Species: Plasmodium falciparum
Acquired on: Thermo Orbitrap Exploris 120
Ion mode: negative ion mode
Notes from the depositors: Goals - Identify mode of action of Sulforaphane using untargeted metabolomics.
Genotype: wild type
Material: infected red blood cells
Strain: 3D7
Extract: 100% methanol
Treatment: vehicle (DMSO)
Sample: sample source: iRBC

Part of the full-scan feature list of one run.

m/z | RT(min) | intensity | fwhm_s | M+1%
91.022 | 0.47 | 1.3e6 | 5 | -
91.022 | 1.00 | 1.4e6 | 46 | -
91.022 | 1.32 | 1.3e6 | 4 | -
91.022 | 1.45 | 1.2e6 | 4 | -
91.022 | 1.74 | 1.2e6 | 7 | -
91.022 | 1.86 | 1.3e6 | 17 | -
91.022 | 2.13 | 1.3e6 | 4 | -
795.519 | 2.32 | 6.0e6 | 11 | 49
743.488 | 2.32 | 2.2e6 | 12 | 39
793.503 | 2.32 | 1.8e6 | 11 | 50
821.535 | 2.32 | 1.6e6 | 10 | 53
747.518 | 2.33 | 2.8e7 | 11 | 43
773.534 | 2.33 | 2.1e7 | 12 | 49
771.519 | 2.33 | 1.1e7 | 12 | 45
745.503 | 2.33 | 9.8e6 | 12 | 42
769.503 | 2.33 | 6.8e6 | 11 | 44
797.535 | 2.33 | 3.2e6 | 11 | 47
767.487 | 2.33 | 2.2e6 | 11 | 45
83.058 | 2.33 | 1.3e6 | 11 | -
823.550 | 2.33 | 1.1e6 | 11 | 47
85.949 | 2.33 | 9.8e5 | 11 | -
465.304 | 2.33 | 9.6e5 | 11 | -
761.535 | 2.33 | 9.1e5 | 11 | 54
719.487 | 2.33 | 8.4e5 | 11 | 34
759.519 | 2.33 | 7.7e5 | 11 | -
733.503 | 2.33 | 7.1e5 | 13 | 48
883.535 | 2.35 | 1.2e6 | 12 | 49
886.554 | 2.36 | 8.5e5 | 22 | -
835.534 | 2.38 | 4.3e6 | 20 | -
441.203 | 2.38 | 9.8e5 | 15 | 27
833.519 | 2.38 | 9.2e5 | 11 | -
810.529 | 2.39 | 1.1e7 | 15 | 47
834.529 | 2.39 | 4.0e6 | 15 | -
836.544 | 2.39 | 3.7e6 | 17 | 41
808.514 | 2.39 | 3.1e6 | 14 | 50
784.514 | 2.39 | 2.0e6 | 15 | 46
782.498 | 2.39 | 1.1e6 | 15 | 38
786.530 | 2.41 | 6.0e6 | 20 | 43
863.566 | 2.41 | 2.7e6 | 33 | 49
760.514 | 2.41 | 2.5e6 | 18 | 37
861.550 | 2.41 | 2.3e6 | 25 | 52
885.550 | 2.41 | 1.5e6 | 21 | -
859.535 | 2.41 | 9.6e5 | 15 | 55
788.545 | 2.42 | 4.2e6 | 38 | 48
339.200 | 2.42 | 3.4e6 | 22 | 20
326.188 | 2.44 | 7.7e5 | 27 | 13
673.482 | 2.45 | 9.6e5 | 52 | 43
791.536 | 2.45 | 9.0e5 | 17 | -
777.521 | 2.48 | 1.4e6 | 19 | 54
325.184 | 2.50 | 4.4e6 | 27 | -
763.506 | 2.50 | 1.7e6 | 24 | 29
736.493 | 2.50 | 1.3e6 | 50 | -
311.169 | 2.51 | 4.7e6 | 27 | 18
297.153 | 2.53 | 1.9e6 | 26 | 16
511.304 | 2.54 | 1.0e6 | 30 | 30
265.148 | 2.56 | 9.8e5 | 27 | 13
792.538 | 2.59 | 1.0e6 | 46 | -
536.505 | 2.68 | 1.8e6 | 51 | 36
843.559 | 2.68 | 7.7e5 | 46 | -
762.508 | 2.68 | 7.2e5 | 48 | -
738.509 | 2.71 | 2.8e6 | 57 | -
239.129 | 2.74 | 9.6e5 | 11 | 15
311.296 | 2.74 | 8.1e5 | 36 | -
293.176 | 2.76 | 2.1e7 | 23 | 17
236.105 | 2.76 | 1.4e6 | 22 | 12
221.155 | 2.76 | 8.6e5 | 24 | 15
309.170 | 2.76 | 8.4e5 | 22 | 21
283.264 | 2.77 | 3.3e7 | 35 | 19
281.249 | 2.77 | 1.7e7 | 46 | -
818.556 | 2.77 | 3.7e6 | 50 | 46
199.170 | 2.77 | 2.3e6 | 24 | 12
739.513 | 2.77 | 9.5e5 | 45 | -
255.233 | 2.79 | 4.8e7 | 32 | 17
279.233 | 2.79 | 3.3e6 | 39 | -
303.233 | 2.79 | 1.7e6 | 41 | -
844.572 | 2.79 | 1.5e6 | 46 | 49
712.493 | 2.79 | 1.1e6 | 49 | 45
868.572 | 2.79 | 1.0e6 | 46 | -
821.575 | 2.83 | 6.8e6 | 81 | 28
229.181 | 2.83 | 3.4e6 | 20 | 14
764.525 | 2.83 | 2.3e6 | 56 | 47
766.541 | 2.83 | 1.8e6 | 125 | 47
740.524 | 2.83 | 1.7e6 | 49 | -
842.556 | 2.83 | 1.4e6 | 46 | -
715.512 | 2.83 | 1.3e6 | 55 | -
269.249 | 2.83 | 1.0e6 | 35 | -
253.217 | 2.83 | 9.5e5 | 30 | 20
764.563 | 2.83 | 7.6e5 | 49 | 33
241.217 | 2.83 | 7.4e5 | 31 | -
846.587 | 2.85 | 2.3e6 | 91 | -
637.505 | 2.85 | 1.3e6 | 51 | -
282.252 | 2.86 | 3.3e6 | 46 | 11
301.217 | 2.88 | 1.5e6 | 33 | -
112.986 | 2.89 | 1.1e6 | 57 | -
741.528 | 2.91 | 7.7e5 | 59 | -
299.202 | 2.94 | 1.5e6 | 26 | 21
820.571 | 2.95 | 1.4e7 | 81 | -
794.556 | 2.95 | 3.1e6 | 90 | 46
714.508 | 2.95 | 2.9e6 | 65 | -
847.591 | 2.97 | 1.2e6 | 51 | -
663.521 | 2.97 | 1.2e6 | 51 | -
718.530 | 2.97 | 7.2e5 | 145 | 23
157.123 | 2.98 | 7.2e6 | 18 | -
750.545 | 2.98 | 1.1e6 | 143 | -
763.561 | 3.00 | 1.6e6 | 51 | -
717.527 | 3.03 | 3.0e6 | 146 | -
742.540 | 3.03 | 2.1e6 | 143 | -
716.524 | 3.07 | 6.6e6 | 146 | -
171.139 | 3.07 | 1.2e6 | 23 | -
143.108 | 3.20 | 2.6e6 | 14 | 7
242.176 | 3.29 | 2.2e6 | 7 | 13
208.061 | 3.29 | 1.2e6 | 9 | 12
713.474 | 3.33 | 2.2e6 | 16 | 40
129.092 | 3.35 | 2.1e6 | 5 | -
677.497 | 3.36 | 4.0e6 | 9 | 38
739.496 | 3.36 | 2.0e6 | 9 | 49
451.329 | 3.38 | 4.2e7 | 5 | 25
487.306 | 3.38 | 1.9e7 | 7 | 25
513.329 | 3.38 | 1.4e7 | 5 | -
514.324 | 3.38 | 8.8e6 | 7 | 28
115.076 | 3.38 | 4.0e6 | 4 | -
729.521 | 3.38 | 3.5e6 | 7 | 40
237.124 | 3.38 | 2.6e6 | 5 | 9
313.119 | 3.38 | 1.9e6 | 5 | 18
238.072 | 3.38 | 1.1e6 | 5 | 10
178.051 | 3.38 | 1.1e6 | 5 | -
757.552 | 3.38 | 9.3e5 | 7 | 47
744.540 | 3.38 | 7.7e5 | 5 | 22
528.268 | 3.39 | 7.0e6 | 4 | 21
634.321 | 3.39 | 5.2e6 | 4 | 29
597.387 | 3.39 | 3.1e6 | 4 | 36
185.106 | 3.39 | 2.9e6 | 5 | 15
474.236 | 3.39 | 1.6e6 | 4 | 26
391.151 | 3.39 | 1.4e6 | 4 | -
391.208 | 3.39 | 9.9e5 | 4 | -
298.190 | 3.39 | 9.8e5 | 4 | -
498.257 | 3.39 | 9.0e5 | 4 | -
431.251 | 3.39 | 7.9e5 | 4 | -
371.219 | 3.41 | 5.0e7 | 4 | 20
225.161 | 3.41 | 1.1e7 | 15 | 12
91.022 | 3.62 | 1.6e6 | 140 | -
89.024 | 3.79 | 9.5e5 | 197 | -
94.981 | 3.97 | 7.8e5 | 195 | -
75.009 | 4.09 | 4.2e6 | 7 | -
75.009 | 4.17 | 5.8e6 | 4 | -
75.009 | 4.21 | 6.2e6 | 5 | -
75.009 | 4.26 | 8.6e6 | 8 | -
647.618 | 4.32 | 1.1e6 | 93 | -
75.009 | 4.38 | 9.5e6 | 4 | -
646.615 | 4.40 | 2.4e6 | 94 | -
75.009 | 4.46 | 1.3e7 | 6 | -
75.009 | 4.55 | 1.5e7 | 5 | -
75.009 | 4.57 | 1.6e7 | 7 | -
75.009 | 4.60 | 1.6e7 | 4 | -
75.009 | 4.69 | 2.2e7 | 10 | -
744.555 | 4.69 | 2.7e6 | 114 | -
75.009 | 4.78 | 2.2e7 | 4 | -
75.009 | 4.82 | 2.5e7 | 5 | -
745.559 | 4.82 | 1.3e6 | 109 | -
75.009 | 4.87 | 2.5e7 | 4 | -
91.022 | 4.91 | 1.5e6 | 26 | -
75.009 | 4.93 | 2.8e7 | 5 | -
91.022 | 4.99 | 1.3e6 | 15 | -
75.009 | 5.07 | 3.0e7 | 9 | -
75.009 | 5.10 | 2.9e7 | 4 | -
75.009 | 5.11 | 2.9e7 | 5 | -
75.009 | 5.14 | 3.1e7 | 6 | -
75.009 | 5.25 | 3.1e7 | 7 | -
75.009 | 5.31 | 3.0e7 | 5 | 2
75.009 | 5.36 | 3.0e7 | 3 | -
75.009 | 5.43 | 3.1e7 | 6 | -
75.009 | 5.48 | 2.8e7 | 4 | -
227.202 | 5.51 | 2.8e6 | 44 | -
91.022 | 5.51 | 1.4e6 | 15 | -
182.989 | 5.55 | 1.4e6 | 22 | -
114.936 | 5.55 | 9.6e5 | 5 | -
75.009 | 5.60 | 2.6e7 | 9 | -
91.022 | 5.63 | 1.4e6 | 13 | -
182.989 | 5.65 | 1.5e6 | 6 | -
75.009 | 5.74 | 2.4e7 | 5 | -
114.936 | 5.74 | 9.8e5 | 11 | -
182.989 | 5.75 | 1.6e6 | 5 | -
114.936 | 5.81 | 1.1e6 | 5 | -
227.202 | 5.83 | 3.2e6 | 41 | 14
182.989 | 5.84 | 2.0e6 | 5 | -
292.203 | 5.86 | 1.1e6 | 85 | -
293.176 | 5.87 | 1.3e7 | 68 | 18
305.216 | 5.87 | 3.0e6 | 90 | -
278.188 | 5.87 | 1.5e6 | 86 | -
91.022 | 5.87 | 1.4e6 | 29 | -
182.989 | 5.90 | 2.1e6 | 4 | -
114.936 | 5.92 | 1.5e6 | 8 | -
236.105 | 5.93 | 8.2e5 | 68 | 16
277.184 | 5.95 | 1.0e7 | 92 | -
238.108 | 5.95 | 9.8e5 | 46 | -
182.989 | 5.96 | 2.5e6 | 4 | -
399.250 | 5.96 | 1.7e6 | 54 | -
291.200 | 6.02 | 6.9e6 | 92 | -
182.989 | 6.02 | 2.7e6 | 4 | -
179.989 | 6.02 | 1.8e6 | 28 | 4
